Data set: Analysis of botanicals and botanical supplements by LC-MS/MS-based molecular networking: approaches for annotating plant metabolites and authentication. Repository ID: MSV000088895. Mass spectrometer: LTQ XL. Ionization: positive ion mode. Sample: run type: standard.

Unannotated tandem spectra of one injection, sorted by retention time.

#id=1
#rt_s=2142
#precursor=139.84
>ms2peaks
98.77   100.0 | 116.85   24.4 | 120.97   11.4 | 96.88   7.5 | 139.95   4.9 |
110.96   3.0 | 127.18   2.5 | 127.89   2.5 | 121.98   1.3 | 111.97   1.2 |
136.26   1.1

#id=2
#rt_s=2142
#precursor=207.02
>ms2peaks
183.70   100.0 | 165.86   92.8 | 156.82   10.7 | 189.15   5.1 | 195.31   4.1 |
165.02   2.7 | 179.09   2.7 | 194.34   2.3 | 188.21   2.1 | 161.11   2.0 |
149.10   1.7 | 163.11   1.6 | 147.08   1.6 | 177.13   1.5 | 198.08   1.5 |
136.97   1.3 | 186.09   1.3 | 206.88   1.2

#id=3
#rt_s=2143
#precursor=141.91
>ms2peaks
100.76   100.0 | 118.69   25.3 | 122.83   21.1 | 100.13   11.2 | 98.87   9.3 |
124.00   7.4 | 130.18   5.4 | 142.02   4.9 | 125.80   4.4 | 96.92   2.5 |
113.84   2.0 | 117.02   1.6 | 129.26   1.4 | 86.06   1.3 | 80.98   1.3 |
94.93   1.2 | 126.88   1.2 | 84.86   1.1

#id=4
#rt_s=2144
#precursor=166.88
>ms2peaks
125.78   100.0 | 143.76   23.2 | 115.94   17.7 | 149.03   13.8 | 125.13   11.0 |
138.90   8.9 | 154.63   7.0 | 120.93   6.4 | 106.97   4.8 | 122.95   4.5 |
142.91   4.2 | 108.94   3.4 | 110.95   2.6 | 153.93   2.3 | 148.03   2.2 |
166.93   1.9 | 161.91   1.6 | 163.77   1.4

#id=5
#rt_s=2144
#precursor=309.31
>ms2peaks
251.15   100.0 | 291.28   53.2 | 286.03   24.1 | 207.16   21.8 | 220.95   21.7 |
249.14   20.0 | 300.02   14.4 | 273.30   13.7 | 263.08   13.6 | 178.99   10.1 |
193.03   9.8 | 237.17   9.2 | 219.16   9.0 | 279.56   9.0 | 124.96   8.9 |
267.92   8.9 | 297.07   8.9 | 293.56   8.9

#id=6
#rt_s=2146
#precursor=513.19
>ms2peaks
425.28   100.0 | 325.26   83.2 | 495.29   79.5 | 311.26   56.1 | 453.27   54.7 |
383.19   47.6 | 267.12   46.3 | 369.34   45.4 | 494.36   38.1 | 341.29   28.6 |
455.21   27.2 | 253.09   27.2 | 309.17   25.2 | 367.32   24.8 | 452.11   24.4 |
251.18   22.7 | 339.23   21.7 | 399.31   20.1

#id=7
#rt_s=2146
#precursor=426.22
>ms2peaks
403.02   100.0 | 404.96   54.9 | 402.29   17.0 | 148.99   15.5 | 407.19   7.8 |
367.27   7.0 | 323.18   4.3 | 403.94   3.8 | 365.20   3.4 | 166.90   3.4 |
408.32   3.2 | 336.95   2.7 | 307.18   2.2 | 251.03   2.1 | 387.27   2.0 |
253.13   2.0 | 379.08   1.8 | 295.33   1.8

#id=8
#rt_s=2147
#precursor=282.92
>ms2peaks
265.24   100.0 | 225.05   60.3 | 177.02   45.2 | 195.12   43.4 | 224.14   39.9 |
258.82   37.2 | 132.83   36.8 | 208.86   35.0 | 254.41   34.3 | 138.93   30.6 |
264.17   30.1 | 223.18   28.2 | 239.07   26.1 | 120.99   26.0 | 283.15   25.9 |
260.05   23.4 | 238.20   21.9 | 253.62   18.0

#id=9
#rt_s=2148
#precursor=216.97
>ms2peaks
217.03   100.0 | 199.03   72.0 | 175.86   50.0 | 176.92   48.8 | 174.93   36.9 |
204.69   33.0 | 159.02   31.6 | 188.56   23.0 | 193.82   20.0 | 161.09   19.8 |
173.00   19.2 | 171.19   15.9 | 189.28   15.9 | 213.76   14.2 | 132.83   10.5 |
198.03   10.3 | 146.97   9.2 | 194.92   8.7

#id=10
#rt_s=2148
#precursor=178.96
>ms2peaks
137.93   100.0 | 155.93   64.3 | 136.96   33.3 | 161.08   18.1 | 151.10   6.3 |
121.09   5.4 | 155.32   4.6 | 166.87   4.3 | 133.10   4.2 | 160.16   3.6 |
135.04   3.4 | 109.02   3.3 | 122.90   3.0 | 95.06   2.8 | 118.70   2.7 |
157.72   1.7 | 119.34   1.6 | 106.89   1.6

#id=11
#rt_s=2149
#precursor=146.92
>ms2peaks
105.81   100.0 | 123.85   27.3 | 118.89   16.7 | 105.00   7.7 | 129.01   6.9 |
134.43   5.6 | 146.98   4.5 | 130.09   4.5 | 123.22   2.9 | 85.93   1.3 |
135.04   1.1

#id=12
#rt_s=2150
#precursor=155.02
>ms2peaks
113.83   100.0 | 136.98   12.6 | 131.83   11.2 | 108.92   9.5 | 94.79   5.1 |
139.93   3.0 | 126.95   2.7 | 96.93   2.6 | 110.97   2.5 | 143.00   2.1

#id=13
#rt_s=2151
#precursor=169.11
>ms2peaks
108.88   100.0 | 123.02   29.7 | 150.85   21.8 | 141.05   12.8 | 127.89   10.6 |
110.97   7.1 | 168.88   6.0 | 150.19   3.6 | 126.97   2.9 | 156.81   2.7 |
145.82   2.5 | 80.96   2.1 | 124.98   1.8 | 112.89   1.5 | 97.05   1.3 |
133.04   1.1 | 94.72   1.1 | 98.85   1.0

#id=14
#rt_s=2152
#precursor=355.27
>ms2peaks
331.08   100.0 | 332.08   45.5 | 284.97   32.2 | 337.13   13.5 | 268.99   8.5 |
313.00   8.2 | 267.09   7.1 | 314.08   4.4 | 295.28   4.3 | 309.10   4.1 |
297.22   3.9 | 319.11   3.5 | 265.17   2.7 | 339.18   2.7 | 345.39   2.5 |
209.02   2.3 | 251.21   2.1 | 253.24   2.1

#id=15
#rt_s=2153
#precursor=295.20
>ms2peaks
237.16   100.0 | 277.23   85.4 | 207.12   34.3 | 249.16   32.7 | 195.14   28.8 |
271.57   18.8 | 235.07   18.6 | 122.94   17.0 | 181.05   14.4 | 236.51   13.1 |
193.18   12.9 | 276.17   11.5 | 223.12   10.9 | 233.26   8.8 | 179.08   8.1 |
267.09   7.9 | 253.95   7.6 | 221.24   7.5

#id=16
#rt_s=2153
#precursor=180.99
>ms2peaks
139.89   100.0 | 122.99   64.9 | 163.11   48.6 | 138.87   20.4 | 134.97   17.1 |
157.80   16.5 | 137.98   12.4 | 121.12   11.6 | 137.00   7.7 | 162.14   6.3 |
153.07   5.7 | 108.93   4.0 | 145.08   3.2 | 157.00   2.8 | 106.96   2.8 |
92.85   2.3 | 181.04   2.2 | 110.98   2.1

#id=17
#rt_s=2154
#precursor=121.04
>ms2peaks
92.93   100.0 | 104.99   35.8 | 120.96   26.2 | 78.89   17.9 | 102.71   5.3 |
94.82   1.5

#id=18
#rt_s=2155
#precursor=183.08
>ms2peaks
141.84   100.0 | 122.96   25.4 | 165.02   23.3 | 159.77   18.6 | 136.91   10.0 |
154.98   5.2 | 161.13   3.5 | 109.07   3.2 | 182.89   3.0 | 157.00   2.8 |
112.96   2.7 | 162.11   2.5 | 125.06   2.4 | 179.59   2.2 | 170.84   2.1 |
162.92   1.5 | 147.13   1.5 | 94.88   1.5

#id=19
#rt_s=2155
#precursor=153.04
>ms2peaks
111.90   100.0 | 110.92   63.3 | 134.93   52.1 | 124.98   24.5 | 92.96   23.0 |
94.99   12.5 | 106.99   11.2 | 153.07   10.9 | 108.93   10.6 | 129.96   10.3 |
140.75   6.6 | 97.00   6.0 | 150.88   3.8 | 129.26   3.3 | 141.48   2.7 |
82.73   1.9 | 117.17   1.9 | 80.98   1.7

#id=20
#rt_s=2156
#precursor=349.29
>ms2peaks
349.30   100.0 | 331.15   27.1 | 291.16   10.6 | 303.13   10.1 | 319.46   6.4 |
289.33   6.3 | 325.71   5.8 | 290.16   5.5 | 313.29   5.3 | 247.61   5.2 |
305.12   4.3 | 209.16   4.1 | 277.35   4.1 | 261.17   3.9 | 148.99   3.6 |
317.39   3.3 | 247.01   3.2 | 205.31   3.0

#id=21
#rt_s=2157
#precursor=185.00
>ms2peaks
143.86   100.0 | 166.95   43.8 | 141.00   42.9 | 157.05   25.9 | 139.05   20.1 |
161.89   19.3 | 169.98   14.6 | 142.78   12.3 | 184.95   12.0 | 155.98   10.6 |
160.82   8.1 | 125.06   7.8 | 172.64   7.5 | 126.91   7.2 | 173.34   6.2 |
122.91   6.0 | 120.99   5.9 | 166.29   5.9

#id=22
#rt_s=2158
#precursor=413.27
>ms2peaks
395.34   100.0 | 325.30   45.7 | 283.19   35.4 | 222.97   35.2 | 355.33   29.0 |
209.02   28.5 | 311.34   26.2 | 339.22   25.6 | 353.23   20.8 | 269.02   16.6 |
324.46   14.6 | 394.30   14.1 | 367.22   14.0 | 225.17   13.7 | 307.30   13.6 |
381.07   12.5 | 385.31   12.1 | 376.26   11.7

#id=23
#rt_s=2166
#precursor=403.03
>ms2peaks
385.63   100.0 | 148.98   83.5 | 283.14   70.2 | 384.30   59.5 | 277.60   56.1 |
402.87   55.2 | 314.34   49.1 | 343.22   48.6 | 157.27   46.4 | 366.42   45.2 |
367.19   39.5 | 340.98   34.2 | 149.84   29.9 | 344.31   27.1 | 310.30   26.5 |
329.56   23.8 | 348.38   22.3 | 242.35   21.9

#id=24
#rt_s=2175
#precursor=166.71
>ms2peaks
148.98   100.0 | 125.01   31.7 | 166.93   24.5 | 121.02   24.1 | 123.02   19.9 |
148.00   14.6 | 139.07   8.7 | 107.05   7.8 | 138.04   5.2 | 108.99   5.1 |
100.01   4.1 | 133.93   2.9 | 108.07   2.5 | 84.91   2.4 | 121.72   2.4 |
124.07   2.4 | 86.06   1.7 | 105.30   1.3

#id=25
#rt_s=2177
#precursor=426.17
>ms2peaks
403.09   100.0 | 404.97   55.4 | 402.32   17.5 | 148.87   12.7 | 404.27   9.2 |
166.87   3.3 | 387.42   1.9

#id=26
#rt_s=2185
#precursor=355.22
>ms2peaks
285.00   100.0 | 331.11   34.5 | 269.06   24.3 | 332.12   10.9 | 266.91   9.0 |
339.15   4.4 | 313.02   4.3 | 330.43   2.6 | 286.11   1.8 | 314.12   1.4 |
302.22   1.0

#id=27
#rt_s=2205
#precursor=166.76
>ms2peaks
149.01   100.0 | 166.83   42.2 | 120.98   10.4 | 138.87   7.0 | 123.01   5.1 |
110.11   4.5 | 125.02   4.5 | 111.12   4.0 | 137.91   2.8 | 148.16   2.7 |
106.91   2.4 | 124.15   2.3 | 96.15   2.0 | 108.96   2.0 | 60.10   1.9 |
108.07   1.9 | 120.15   1.8 | 83.12   1.4

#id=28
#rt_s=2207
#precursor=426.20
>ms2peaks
403.13   100.0 | 404.84   65.3 | 402.49   26.2 | 149.01   15.1 | 166.82   4.2 |
401.06   1.6 | 133.03   1.3

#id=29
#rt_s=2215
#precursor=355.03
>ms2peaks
284.95   100.0 | 269.09   25.0 | 331.07   13.0 | 267.03   7.8 | 339.14   5.1 |
332.20   4.1 | 313.09   1.8 | 302.61   1.3

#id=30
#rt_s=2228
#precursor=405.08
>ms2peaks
405.05   100.0 | 387.45   2.5 | 250.64   2.4 | 241.39   1.2 | 388.12   1.1 |
223.02   1.0 | 278.31   0.8 | 237.08   0.7 | 386.47   0.5

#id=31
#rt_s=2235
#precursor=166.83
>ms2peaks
149.02   100.0 | 166.73   45.7 | 148.30   10.8 | 138.97   5.2 | 109.06   4.9 |
124.90   4.7 | 122.93   4.5 | 107.03   3.7 | 121.87   2.7 | 120.88   2.5 |
150.13   2.1 | 57.02   1.8 | 110.75   1.7 | 94.65   1.2 | 152.26   1.2

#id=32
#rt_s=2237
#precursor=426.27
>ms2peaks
403.09   100.0 | 404.93   49.2 | 402.44   15.4 | 148.94   14.9 | 404.21   7.3 |
166.88   2.6 | 387.27   1.2

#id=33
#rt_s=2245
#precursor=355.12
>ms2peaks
284.99   100.0 | 268.94   26.3 | 331.11   10.8 | 266.98   6.6 | 339.13   3.5 |
332.16   2.3 | 313.12   1.5 | 302.45   1.2

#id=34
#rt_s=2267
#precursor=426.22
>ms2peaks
403.01   100.0 | 404.85   55.2 | 148.96   13.9 | 166.81   3.0

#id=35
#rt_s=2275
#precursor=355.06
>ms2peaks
284.92   100.0 | 268.88   23.0 | 331.13   10.5 | 267.11   6.8 | 339.08   3.6 |
332.28   2.0 | 302.35   1.6
